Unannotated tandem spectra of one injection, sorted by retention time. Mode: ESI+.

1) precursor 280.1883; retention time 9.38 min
69.071[10]
81.071[15]
93.070[10]
95.086[17]
97.065[9]
105.070[10]
107.086[13]
109.065[14]
109.102[17]
119.086[13]
121.101[15]
123.081[15]
133.101[13]
135.080[9]
137.096[11]
145.101[9]
147.117[10]
149.096[9]
153.055[13]
159.117[10]
161.096[12]
175.112[11]
189.091[11]
203.106[9]
203.143[9]
221.115[12]
263.164[9]
280.188[100]

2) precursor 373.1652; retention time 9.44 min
69.071[41]
81.071[71]
83.050[39]
93.070[46]
95.086[66]
97.065[36]
99.045[58]
105.070[45]
107.086[67]
109.065[52]
109.101[60]
119.086[59]
121.101[54]
123.081[50]
133.101[51]
145.101[36]
159.117[40]
161.096[44]
253.123[44]
267.138[43]
295.133[36]
295.169[39]
313.143[38]
313.180[44]
341.175[42]
342.134[38]
355.190[43]
373.163[100]

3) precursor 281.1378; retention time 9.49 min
69.071[20]
81.071[21]
93.070[18]
95.050[16]
95.086[25]
105.070[18]
107.086[26]
109.065[25]
109.102[30]
119.086[24]
121.101[24]
123.081[32]
133.101[25]
137.096[28]
147.080[16]
147.117[20]
161.096[29]
175.112[22]
189.091[19]
203.107[22]
203.143[21]
207.101[20]
221.115[27]
245.153[20]
249.111[16]
249.148[20]
263.165[34]
281.138[100]

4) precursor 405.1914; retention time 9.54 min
69.071[39]
81.071[66]
93.070[46]
95.086[60]
97.065[47]
105.070[44]
107.086[63]
109.065[50]
109.102[52]
113.060[35]
119.086[54]
121.102[52]
123.081[64]
124.040[73]
133.101[52]
135.081[43]
137.096[40]
145.101[41]
147.080[36]
157.101[38]
161.096[37]
212.118[53]
267.138[35]
313.143[40]
327.158[42]
345.170[36]
373.164[41]
405.188[100]

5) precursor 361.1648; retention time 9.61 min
81.071[38]
93.071[33]
95.086[44]
97.065[32]
105.070[34]
107.086[44]
109.065[42]
109.102[40]
119.086[39]
121.101[46]
123.081[37]
133.101[40]
157.101[32]
161.096[31]
171.117[38]
227.107[33]
227.143[33]
241.122[43]
255.137[34]
269.153[32]
283.136[40]
283.164[39]
301.143[39]
301.180[44]
329.175[50]
343.154[32]
343.191[47]
361.163[100]

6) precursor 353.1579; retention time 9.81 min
67.055[6]
69.071[8]
81.071[10]
83.086[6]
93.071[8]
95.086[12]
97.065[6]
99.045[5]
105.070[6]
107.086[10]
109.065[6]
109.102[12]
111.081[6]
119.086[8]
121.101[10]
123.081[13]
125.096[5]
131.086[6]
133.101[7]
137.096[6]
145.101[6]
147.117[5]
157.101[5]
173.096[6]
187.112[5]
201.091[6]
261.110[5]
353.157[100]

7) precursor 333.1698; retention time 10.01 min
57.071[30]
69.071[29]
81.071[37]
91.055[32]
93.071[26]
95.086[44]
98.985[69]
107.086[42]
109.065[27]
109.102[43]
119.086[49]
121.101[39]
123.081[43]
133.101[29]
145.101[33]
157.101[31]
159.117[26]
171.117[32]
185.132[31]
199.112[26]
213.127[32]
241.123[25]
255.138[31]
273.149[46]
301.143[33]
315.159[32]
315.195[36]
333.169[100]

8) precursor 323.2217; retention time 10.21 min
67.055[37]
69.071[58]
79.055[34]
81.071[80]
83.086[34]
93.070[49]
95.086[89]
97.065[36]
105.070[38]
107.086[69]
109.065[67]
109.102[76]
119.086[65]
120.081[43]
121.101[61]
123.081[58]
131.086[36]
133.101[41]
135.081[35]
137.096[50]
145.101[43]
147.080[37]
149.096[34]
159.117[34]
161.096[43]
273.185[100]
291.196[66]
305.211[48]

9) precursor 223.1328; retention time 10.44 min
69.071[29]
81.071[41]
93.070[50]
95.086[42]
107.086[54]
109.065[43]
109.102[30]
111.044[47]
113.964[61]
121.101[51]
123.081[36]
125.060[29]
131.974[37]
135.081[31]
135.117[36]
139.075[37]
141.959[29]
149.023[34]
149.096[39]
149.132[31]
153.127[26]
159.969[49]
163.112[60]
177.127[40]
181.122[31]
191.107[26]
205.122[34]
223.131[100]

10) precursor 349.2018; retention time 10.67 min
57.071[31]
69.071[53]
81.071[61]
83.050[29]
83.087[32]
93.071[41]
95.086[75]
97.066[41]
107.086[58]
109.065[35]
109.102[79]
119.086[52]
121.102[66]
123.081[75]
123.117[45]
125.097[31]
133.102[39]
135.081[33]
135.117[30]
137.096[33]
145.102[33]
147.117[33]
149.096[30]
159.117[29]
257.154[32]
289.180[31]
317.176[46]
349.200[100]

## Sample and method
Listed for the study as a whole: Synechococcus, environmental samples
MS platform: Q Exactive
Method: Pos mode, MS2
Study: Dissolved organic matter and algal extract Interlab Study 2021
Repository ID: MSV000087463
